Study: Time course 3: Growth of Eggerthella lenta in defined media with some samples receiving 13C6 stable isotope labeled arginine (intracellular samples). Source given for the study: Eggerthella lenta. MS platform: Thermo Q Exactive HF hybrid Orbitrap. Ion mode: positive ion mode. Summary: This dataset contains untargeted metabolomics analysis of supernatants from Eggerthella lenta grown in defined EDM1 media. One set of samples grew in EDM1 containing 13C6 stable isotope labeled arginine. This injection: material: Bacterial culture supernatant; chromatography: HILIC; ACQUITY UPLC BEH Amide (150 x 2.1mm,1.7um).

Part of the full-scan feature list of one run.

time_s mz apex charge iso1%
571 112.0755 6.4e4 - -
571 177.1067 6.3e4 - -
571 97.0397 4.5e4 - -
572 148.1102 4.2e5 - -
572 169.0943 2.6e5 - -
572 146.0814 9.9e4 - -
572 101.1074 9.7e4 - -
572 228.1963 9.4e4 - -
572 156.1116 8.8e4 - -
572 105.0700 6.3e4 - -
572 228.1048 5.5e4 - -
573 279.2029 3.4e5 - -
573 356.0736 1.3e5 - -
574 198.1768 2.5e5 - -
574 75.0999 1.2e5 - -
574 197.1676 7.1e4 - -
574 155.0791 5.1e5 - -
574 98.0601 4.1e5 - -
574 132.6675 2.1e5 - -
574 385.1462 2.0e5 - -
574 116.4223 1.7e5 - -
574 115.7206 1.5e5 - -
574 319.1068 1.5e5 - -
574 115.7182 1.4e5 - -
574 235.0224 1.3e5 - -
574 419.0839 8.8e4 - -
574 138.1142 7.7e4 - -
574 121.0871 7.0e4 - -
574 200.0745 5.6e4 - -
575 133.5290 2.2e5 - -
575 132.6644 1.8e5 - -
575 74.0238 1.1e5 - -
575 68.0496 9.6e4 - -
575 451.1969 6.9e4 - -
575 323.1026 6.7e4 - -
575 104.9003 5.7e4 - -
575 453.1975 5.4e4 - -
575 71.0492 5.0e4 - -
575 483.1233 1.1e5 - -
576 87.0918 2.6e5 - -
576 128.0819 9.0e4 - -
576 116.0669 5.5e5 - -
576 321.1069 1.3e5 - -
577 113.0710 4.6e5 - -
577 308.1929 1.0e5 - -
577 417.0835 9.4e4 - -
577 76.0393 6.3e4 - -
577 161.9698 6.2e4 - -
578 133.1262 3.0e5 - -
578 143.9591 2.1e5 - -
578 138.0915 1.5e5 - -
578 145.9547 1.0e5 - -
578 141.9836 8.4e4 - -
578 196.2205 6.7e4 - -
578 142.9914 5.1e4 - -
578 184.9856 5.3e5 - -
578 88.0757 2.2e5 - -
578 191.1144 8.3e4 - -
578 161.0380 8.3e4 - -
578 98.9614 7.6e4 - -
578 70.5133 5.9e4 - -
578 628.3836 5.3e4 - -
578 78.0422 5.2e4 - -
579 163.0536 1.1e5 - -
579 214.1190 8.3e4 - -
579 235.1293 7.8e4 - -
579 115.0944 4.9e4 - -
579 175.1281 1.3e5 - -
579 85.0761 9.7e4 - -
579 117.0765 4.7e4 - -
579 128.1182 4.6e4 - -
580 186.9812 2.3e5 - -
580 304.0398 1.4e5 - -
580 175.1101 1.2e5 - -
580 111.0747 6.0e4 - -
581 139.9880 1.7e5 - -
581 140.9960 1.7e5 - -
581 156.0845 8.1e4 - -
581 158.0811 7.9e4 - -
581 286.9938 6.5e4 - -
581 116.9719 6.0e4 - -
581 198.1956 6.0e4 - -
581 158.0346 5.2e4 - -
581 113.1074 4.8e4 - -
581 152.0706 4.7e4 - -
583 267.1567 8.9e4 - -
583 198.1936 4.3e4 - -
583 494.8123 2.0e5 - -
583 196.1868 5.5e4 - -
583 198.0849 5.5e4 - -
583 284.9936 5.4e4 - -
583 89.0710 4.8e4 - -
583 60.0639 4.4e4 - -
583 382.9707 4.3e4 - -
584 214.1089 3.8e5 - -
584 133.1051 3.0e5 - -
584 359.0580 1.7e5 - -
584 99.0917 4.5e4 - -
585 214.1226 1.0e5 - -
585 177.1067 1.0e5 - -
